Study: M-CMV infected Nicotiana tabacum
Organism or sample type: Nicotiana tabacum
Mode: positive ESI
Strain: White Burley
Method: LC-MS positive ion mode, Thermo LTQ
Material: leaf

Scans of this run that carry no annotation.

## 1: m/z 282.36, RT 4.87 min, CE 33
250.21 100
251.22 14

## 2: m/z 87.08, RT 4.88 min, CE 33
68.98 2
69.93 1
86.80 100

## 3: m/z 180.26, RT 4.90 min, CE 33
122.96 2
131.96 14
132.94 86
133.98 100
135.03 20
137.16 2
145.06 2
147.06 2
148.05 3
148.97 2
151.09 4
153.06 1
159.89 1
160.90 7
162.13 10
163.03 80
166.03 1
180.05 2

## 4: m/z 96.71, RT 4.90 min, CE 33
95.89 100
96.82 38

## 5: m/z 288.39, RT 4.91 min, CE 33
88.00 7
101.91 6
105.99 13
109.10 2
122.95 2
132.96 2
134.95 2
145.03 5
147.20 3
149.16 2
159.23 3
161.13 3
163.11 3
172.95 4
175.20 2
177.15 4
185.06 3
187.18 3
189.24 4
199.30 4
201.17 2
203.31 3
213.15 8
214.18 2
227.19 6
229.20 10
230.21 2
231.29 4
241.26 2
243.30 3
244.37 5
245.33 4
259.35 3
269.33 93
270.31 100
271.28 19

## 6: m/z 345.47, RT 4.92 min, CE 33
104.95 3
134.93 2
163.15 2
172.26 3
177.19 2
199.05 2
209.20 3
211.24 4
217.42 3
221.03 2
261.21 6
263.26 2
264.83 2
270.23 3
273.20 2
283.37 2
284.43 5
285.28 4
291.20 5
297.48 2
298.49 4
299.36 3
300.29 2
301.50 4
303.28 2
309.26 18
310.40 3
311.30 3
312.14 5
313.34 5
317.92 2
326.26 25
327.16 100
328.33 20
329.43 4
336.38 2

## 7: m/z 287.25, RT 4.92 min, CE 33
95.05 2
105.99 3
109.06 2
118.95 2
123.11 2
133.10 3
135.13 2
145.15 5
147.17 4
149.14 3
151.17 2
157.07 2
159.15 5
161.02 4
163.06 4
173.07 6
175.16 2
177.12 3
185.06 5
187.22 5
189.23 4
191.24 3
199.26 9
201.21 3
203.19 7
213.08 9
217.14 3
227.24 7
229.28 22
231.22 6
243.23 6
245.21 4
259.18 3
268.24 42
269.23 100
270.36 13

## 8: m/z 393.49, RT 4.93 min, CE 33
361.33 100
362.33 23

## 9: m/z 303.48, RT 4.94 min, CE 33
109.03 3
127.00 1
159.01 2
161.16 3
177.12 10
183.13 1
187.07 5
189.15 2
197.19 2
201.09 1
205.22 2
211.21 3
215.27 3
225.17 3
227.21 6
229.18 1
233.23 2
241.24 1
243.21 4
245.27 5
256.31 5
257.33 3
259.16 6
267.27 20
275.29 1
285.28 100
286.38 3

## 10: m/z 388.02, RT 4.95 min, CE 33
118.90 11
126.99 15
137.02 4
145.16 7
163.14 21
185.07 5
197.09 5
198.97 4
233.17 5
241.04 14
242.09 4
245.27 5
263.09 23
264.40 5
265.27 15
268.98 22
280.99 50
282.21 7
287.09 18
312.68 4
313.51 4
321.20 5
329.25 4
341.25 6
342.33 5
343.37 7
349.51 9
350.69 5
351.43 17
352.35 5
353.27 4
354.79 6
355.45 6
369.21 100
370.23 24
371.31 33

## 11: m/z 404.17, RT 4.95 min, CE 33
281.16 2
369.42 2
387.15 100

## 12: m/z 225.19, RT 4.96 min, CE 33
82.99 4
100.01 100
100.95 4
143.15 5
207.07 3

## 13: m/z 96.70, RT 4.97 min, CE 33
69.06 1
96.94 100

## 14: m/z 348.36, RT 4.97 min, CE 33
109.13 2
154.96 28
172.90 100
190.16 2
195.01 5
213.00 38
277.43 3
284.68 17
285.42 79
286.44 8
295.17 55
312.11 5
313.25 38
329.43 12
330.32 6
331.21 3

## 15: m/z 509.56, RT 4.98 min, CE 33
178.17 6
185.06 5
201.10 7
202.96 29
203.91 8
313.37 5
327.46 22
328.39 39
329.38 43
330.42 20
331.58 9
332.55 5
340.27 4
346.22 16
347.37 100
348.52 23
381.31 13
383.44 6
389.46 68
390.35 9
408.89 5
419.21 13
420.36 7
463.29 5
465.47 7
466.44 6
472.45 5
473.29 6
477.63 6
478.58 7
479.56 9
480.49 6
490.09 12
490.86 23
491.55 63
492.67 9

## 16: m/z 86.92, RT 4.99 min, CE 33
68.85 1
86.88 100

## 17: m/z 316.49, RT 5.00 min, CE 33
106.01 6
108.99 2
121.03 1
123.07 1
135.11 2
137.17 2
221.37 1
233.28 1
239.31 2
242.33 1
245.13 3
250.14 1
251.26 3
256.28 6
257.34 1
261.20 3
262.37 4
263.28 4
268.31 2
269.40 1
280.34 55
281.37 7
298.24 100
299.34 15

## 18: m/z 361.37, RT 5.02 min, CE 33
219.12 100
220.26 14
221.34 1
231.12 1
283.38 2
291.32 2
298.53 3
302.43 1
315.32 4
316.43 2
325.07 2
329.34 1
343.32 82
344.35 17

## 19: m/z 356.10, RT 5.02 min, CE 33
161.21 7
179.11 3
195.07 15
197.05 100
226.77 1
267.21 2
285.08 3
293.25 1
303.19 17
309.22 1
310.37 2
319.33 1
321.08 23
323.33 3
336.48 9
337.10 2
338.05 68
339.27 4

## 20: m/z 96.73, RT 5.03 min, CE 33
95.90 100
96.92 37

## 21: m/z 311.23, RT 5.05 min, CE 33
237.14 29
255.16 47
293.12 100

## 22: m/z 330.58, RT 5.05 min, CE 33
102.06 3
106.09 6
268.38 1
286.49 5
294.22 5
295.29 1
312.45 100
313.39 21

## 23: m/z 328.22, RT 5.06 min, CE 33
257.31 2
275.36 43
293.15 100
309.24 2
310.24 3
311.20 2

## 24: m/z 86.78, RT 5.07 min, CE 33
68.92 1
87.03 100

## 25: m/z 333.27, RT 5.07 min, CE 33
163.21 1
177.04 3
179.13 1
184.10 1
194.14 2
217.07 1
227.29 2
241.43 2
247.28 2
253.18 2
259.10 3
263.13 85
264.19 17
265.16 2
269.24 4
270.15 2
273.20 2
275.38 1
276.29 2
277.24 11
278.33 3
279.44 2
284.48 2
286.01 2
287.39 6
289.26 2
290.39 3
295.17 1
296.49 4
297.47 6
299.30 2
300.21 3
301.20 4
314.24 19
315.27 100
316.25 18

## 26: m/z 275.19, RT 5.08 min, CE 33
109.00 5
118.93 12
121.04 4
123.02 9
133.05 9
135.06 7
137.06 5
144.90 5
146.98 2
149.10 2
156.98 6
159.09 9
161.15 3
163.16 2
171.22 5
173.11 24
175.20 7
177.19 2
183.09 9
187.06 13
191.10 8
197.12 7
199.14 14
201.04 13
211.15 2
213.28 14
215.33 6
217.12 7
219.20 7
229.17 5
231.14 2
239.18 39
243.28 3
247.23 3
256.45 22
257.20 100

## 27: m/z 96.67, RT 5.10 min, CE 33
95.89 100
96.97 37

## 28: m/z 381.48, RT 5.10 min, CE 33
308.26 2
309.24 12
310.22 2
334.17 11
335.20 100
336.28 21
362.59 1
363.34 2

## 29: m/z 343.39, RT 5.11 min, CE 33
118.91 2
130.07 2
134.04 12
134.95 10
173.09 3
176.19 2
189.00 16
190.25 2
217.14 3
220.16 40
221.26 31
222.31 5
245.18 5
259.15 4
271.40 2
275.16 7
284.20 16
285.13 3
286.19 2
287.20 4
288.75 3
296.45 4
297.22 3
298.28 2
299.34 6
300.37 4
305.30 6
306.29 5
307.35 12
310.17 3
311.18 8
312.17 2
314.59 2
324.33 9
325.40 100
326.34 16

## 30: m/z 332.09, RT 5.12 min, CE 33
149.02 13
313.43 2
314.96 100

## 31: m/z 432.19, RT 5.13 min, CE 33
295.14 2
397.33 2
415.23 100

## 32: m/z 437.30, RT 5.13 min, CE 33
159.03 1
201.22 1
209.14 4
210.33 1
243.12 3
259.13 2
273.20 1
303.25 100
304.24 14
377.36 4
378.35 1
407.33 7
408.33 2
418.37 1
419.13 16
420.17 2

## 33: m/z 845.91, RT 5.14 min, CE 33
437.24 34
500.53 32
502.60 9
511.40 17
522.36 11
559.42 10
561.48 16
570.60 10
588.50 13
659.95 10
661.19 9
662.57 80
666.69 10
682.48 11
690.52 25
691.47 45
699.73 16
702.56 36
717.26 19
719.94 10
759.68 11
765.13 16
769.54 11
776.63 13
777.56 15
798.47 26
799.56 100
800.57 10
809.28 9
811.67 9
813.13 19
813.92 13
821.35 13
825.44 11
826.88 27
828.61 19

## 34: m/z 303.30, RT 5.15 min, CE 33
109.05 2
121.12 4
123.05 3
135.07 2
147.17 4
159.16 2
161.12 6
163.16 9
165.13 4
171.22 2
172.95 3
175.08 6
177.22 5
179.09 5
181.09 6
185.15 3
187.21 4
189.22 3
191.22 3
193.28 3
201.21 4
203.20 4
205.33 4
211.21 2
215.25 3
225.27 4
227.20 16
229.14 6
243.33 9
245.28 11
247.29 4
257.20 15
259.25 2
261.08 3
267.20 20
285.28 100

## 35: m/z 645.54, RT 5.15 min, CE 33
381.40 3
395.26 2
483.34 100
484.33 22
543.44 2

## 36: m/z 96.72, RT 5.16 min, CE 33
95.90 100
96.85 27

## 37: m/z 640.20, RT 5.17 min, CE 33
239.01 4
253.13 7
340.95 14
354.47 2
355.13 8
442.42 17
443.10 100
478.11 6
603.52 2
605.58 1

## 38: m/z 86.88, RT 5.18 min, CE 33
86.01 11
86.91 100

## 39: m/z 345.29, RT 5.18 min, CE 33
134.99 3
136.01 2
155.29 2
177.04 4
191.16 2
205.11 2
218.02 2
219.26 2
232.18 3
244.22 2
247.18 5
259.14 2
260.27 5
261.28 5
271.23 8
277.19 5
281.40 2
285.30 4
286.23 2
287.34 2
290.97 2
295.28 4
297.96 2
298.98 12
302.11 2
303.43 4
307.15 2
309.30 24
310.30 7
312.74 7
313.46 7
315.39 2
316.62 2
326.57 33
327.40 100
328.43 22

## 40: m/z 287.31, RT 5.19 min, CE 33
109.00 2
119.02 1
121.12 2
123.10 2
132.98 2
135.02 2
145.02 4
147.15 4
149.01 3
159.08 4
161.13 3
163.12 2
165.20 1
171.22 1
173.11 5
175.20 3
177.10 3
185.17 3
187.28 3
189.11 3
191.20 2
199.01 5
201.21 4
203.29 2
213.22 11
215.22 1
217.19 2
227.20 5
229.37 10
231.13 5
241.30 3
243.40 2
245.25 2
259.43 5
269.25 100
270.27 2
